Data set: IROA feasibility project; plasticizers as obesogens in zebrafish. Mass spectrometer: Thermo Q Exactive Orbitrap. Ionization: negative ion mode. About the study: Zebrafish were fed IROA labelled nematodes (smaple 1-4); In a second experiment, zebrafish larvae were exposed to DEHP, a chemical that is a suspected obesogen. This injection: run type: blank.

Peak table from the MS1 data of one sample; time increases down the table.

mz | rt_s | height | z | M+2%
84.028 | 432 | 2.0e4 | 1 | -
139.051 | 432 | 1.6e4 | - | -
238.878 | 432 | 8.3e3 | - | -
239.078 | 432 | 6.9e3 | - | -
95.025 | 432 | 4.1e4 | - | -
135.031 | 432 | 1.1e4 | - | -
149.035 | 432 | 8.2e3 | - | -
112.999 | 432 | 4.4e4 | - | -
130.041 | 432 | 1.6e4 | - | -
145.062 | 432 | 8.1e3 | - | -
198.998 | 432 | 6.1e3 | - | -
209.068 | 433 | 1.1e4 | - | -
307.929 | 433 | 6.6e3 | - | -
221.068 | 433 | 1.1e4 | - | -
85.012 | 433 | 9.1e3 | - | -
119.036 | 433 | 6.2e3 | - | -
142.062 | 433 | 5.9e3 | - | -
166.062 | 433 | 2.3e4 | - | -
151.051 | 433 | 1.1e4 | - | -
110.044 | 433 | 8.0e3 | - | -
113.016 | 433 | 6.3e3 | - | -
93.028 | 433 | 5.9e3 | - | -
150.031 | 434 | 1.9e4 | - | -
130.966 | 434 | 1.1e4 | - | -
132.020 | 434 | 8.3e3 | - | -
128.010 | 434 | 8.5e3 | - | -
201.077 | 434 | 6.9e3 | - | -
141.067 | 434 | 5.9e3 | - | -
90.981 | 434 | 1.2e4 | - | -
200.933 | 434 | 7.1e3 | - | -
144.923 | 434 | 7.0e3 | - | -
92.974 | 434 | 6.1e3 | - | -
158.046 | 434 | 5.9e3 | - | -
219.088 | 435 | 7.3e3 | - | -
91.030 | 435 | 1.8e4 | - | -
121.052 | 435 | 1.4e4 | - | -
161.046 | 435 | 1.1e4 | - | -
138.067 | 435 | 7.0e3 | - | -
101.024 | 436 | 7.1e3 | - | -
302.899 | 436 | 8.3e3 | - | -
189.078 | 436 | 7.4e3 | - | -
119.025 | 436 | 2.4e4 | - | -
171.002 | 436 | 6.8e3 | - | -
145.051 | 437 | 5.0e4 | 1 | -
205.073 | 437 | 8.6e3 | - | -
147.031 | 437 | 6.1e3 | - | -
146.036 | 437 | 9.5e3 | - | -
159.979 | 437 | 7.6e3 | - | -
207.052 | 437 | 6.3e3 | - | -
89.075 | 437 | 8.9e3 | - | -
123.039 | 437 | 7.4e3 | - | -
89.010 | 438 | 2.6e4 | - | -
111.009 | 438 | 6.9e3 | - | -
123.031 | 438 | 6.3e3 | - | -
87.008 | 438 | 4.9e4 | - | -
121.041 | 438 | 2.8e4 | - | -
128.959 | 438 | 1.4e4 | - | -
96.032 | 438 | 1.0e4 | - | -
94.004 | 438 | 7.9e3 | - | -
162.067 | 438 | 7.6e3 | - | -
95.025 | 438 | 4.2e4 | - | -
82.029 | 438 | 2.7e4 | - | -
180.078 | 438 | 7.6e3 | - | -
126.881 | 438 | 6.5e3 | - | -
168.078 | 438 | 6.3e3 | - | -
112.989 | 439 | 2.8e4 | - | -
144.041 | 439 | 7.1e3 | - | -
144.943 | 439 | 6.7e3 | - | -
91.030 | 439 | 1.9e4 | - | -
189.984 | 439 | 1.4e4 | - | -
193.073 | 439 | 1.1e4 | - | -
179.058 | 440 | 1.6e4 | - | -
140.047 | 440 | 4.0e4 | - | -
120.057 | 440 | 2.3e4 | - | -
84.020 | 440 | 9.8e3 | - | -
181.073 | 440 | 8.5e3 | - | -
94.924 | 440 | 6.7e3 | - | -
156.963 | 440 | 5.8e3 | - | -
124.052 | 440 | 4.3e4 | - | -
110.036 | 440 | 3.5e4 | - | -
162.031 | 441 | 1.1e4 | - | -
116.934 | 441 | 1.6e4 | - | -
187.062 | 441 | 8.1e3 | - | -
178.984 | 441 | 8.1e3 | - | -
104.025 | 441 | 7.9e3 | - | -
151.063 | 441 | 7.1e3 | - | -
154.062 | 442 | 1.8e4 | - | -
180.923 | 442 | 1.6e4 | - | -
132.057 | 442 | 1.4e4 | - | -
259.877 | 442 | 1.1e4 | - | -
144.041 | 442 | 6.9e3 | - | -
105.046 | 442 | 6.7e3 | - | -
125.900 | 442 | 3.9e4 | 1 | 27
114.936 | 442 | 3.3e4 | - | -
221.800 | 442 | 6.5e3 | - | -
154.928 | 442 | 6.3e3 | - | -
95.025 | 443 | 3.8e4 | - | -
182.921 | 443 | 1.4e4 | - | -
225.796 | 443 | 6.4e3 | - | -
138.860 | 443 | 1.2e4 | - | -
108.935 | 443 | 7.5e3 | - | -
108.056 | 443 | 7.1e3 | - | -
239.079 | 443 | 5.8e3 | - | -
148.052 | 443 | 2.7e4 | - | -
176.046 | 443 | 1.3e4 | - | -
223.798 | 443 | 9.2e3 | - | -
231.025 | 443 | 6.3e3 | - | -
150.067 | 444 | 1.4e4 | - | -
113.017 | 444 | 6.6e3 | - | -
202.992 | 444 | 8.4e3 | - | -
98.036 | 445 | 1.7e4 | - | -
102.019 | 445 | 3.9e4 | - | -
146.046 | 445 | 1.0e4 | - | -
140.035 | 445 | 6.3e3 | - | -
134.036 | 445 | 4.1e4 | 1 | -
93.007 | 445 | 2.7e4 | - | -
127.001 | 445 | 5.9e3 | - | -
131.036 | 446 | 1.7e4 | - | -
142.034 | 446 | 7.4e3 | - | -
94.980 | 446 | 1.2e4 | - | -
88.966 | 446 | 2.0e4 | - | -
232.944 | 446 | 6.0e3 | - | -
191.931 | 447 | 6.4e3 | - | -
168.989 | 447 | 6.0e3 | - | -
102.949 | 448 | 1.4e4 | - | -
118.041 | 448 | 1.3e4 | - | -
162.067 | 448 | 8.0e3 | - | -
134.047 | 448 | 7.2e3 | - | -
123.056 | 449 | 1.4e4 | - | -
105.046 | 449 | 7.3e3 | - | -
79.030 | 449 | 6.9e3 | - | -
127.996 | 450 | 9.9e3 | - | -
84.020 | 450 | 9.3e3 | - | -
103.004 | 451 | 3.3e4 | - | -
219.893 | 451 | 1.3e4 | - | -
90.980 | 451 | 1.1e4 | - | -
130.984 | 451 | 1.0e4 | - | -
203.093 | 451 | 5.9e3 | - | -
90.009 | 452 | 1.0e4 | - | -
157.051 | 452 | 6.1e3 | - | -
89.010 | 452 | 1.6e4 | - | -
200.068 | 452 | 7.5e3 | - | -
110.044 | 453 | 7.6e3 | - | -
136.910 | 453 | 7.0e3 | - | -
124.015 | 453 | 6.2e3 | - | -
95.025 | 454 | 3.8e4 | - | -
163.063 | 454 | 1.9e4 | - | -
186.965 | 454 | 6.9e3 | - | -
177.078 | 454 | 6.7e3 | - | -
173.046 | 454 | 6.5e3 | - | -
159.980 | 455 | 8.3e3 | - | -
171.002 | 455 | 6.4e3 | - | -
89.010 | 455 | 1.6e4 | - | -
154.974 | 455 | 1.1e4 | - | -
154.898 | 457 | 6.0e3 | - | -
196.941 | 457 | 8.0e3 | - | -
175.062 | 457 | 1.4e4 | - | -
189.078 | 457 | 7.5e3 | - | -
82.041 | 458 | 7.7e3 | - | -
320.887 | 458 | 9.7e3 | - | -
92.928 | 458 | 1.1e4 | - | -
130.051 | 458 | 6.8e3 | - | -
246.945 | 458 | 6.7e3 | - | -
104.025 | 458 | 7.9e3 | - | -
133.052 | 459 | 9.4e3 | - | -
110.044 | 460 | 6.6e3 | - | -
198.894 | 460 | 1.0e4 | - | -
88.966 | 460 | 1.4e4 | - | -
202.992 | 461 | 1.3e4 | - | -
302.899 | 462 | 6.4e3 | - | -
176.952 | 463 | 1.2e4 | - | -
89.010 | 463 | 1.0e4 | - | -
172.868 | 463 | 6.2e3 | - | -
102.019 | 463 | 2.3e4 | - | -
82.971 | 463 | 1.4e4 | - | -
230.956 | 463 | 6.1e3 | - | -
147.067 | 463 | 6.1e3 | - | -
154.928 | 464 | 5.9e3 | - | -
115.051 | 464 | 7.4e3 | - | -
157.051 | 465 | 6.5e3 | - | -
326.902 | 466 | 6.8e3 | - | -
92.025 | 466 | 4.4e4 | - | -
176.960 | 466 | 2.1e4 | - | -
131.046 | 466 | 7.9e3 | - | -
94.925 | 466 | 6.1e3 | - | -
225.063 | 466 | 6.2e3 | - | -
112.040 | 467 | 7.2e3 | - | -
154.928 | 467 | 6.2e3 | - | -
99.020 | 468 | 3.2e4 | - | -
89.010 | 468 | 8.5e3 | - | -
92.025 | 468 | 4.8e4 | - | -
107.036 | 468 | 2.4e4 | - | -
131.071 | 468 | 1.7e4 | - | -
88.983 | 468 | 9.6e3 | - | -
167.046 | 468 | 6.5e3 | - | -
99.020 | 469 | 3.7e4 | - | -
90.009 | 469 | 8.6e3 | - | -
144.943 | 469 | 7.0e3 | - | -
109.004 | 469 | 6.5e3 | - | -
308.915 | 469 | 6.6e3 | - | -
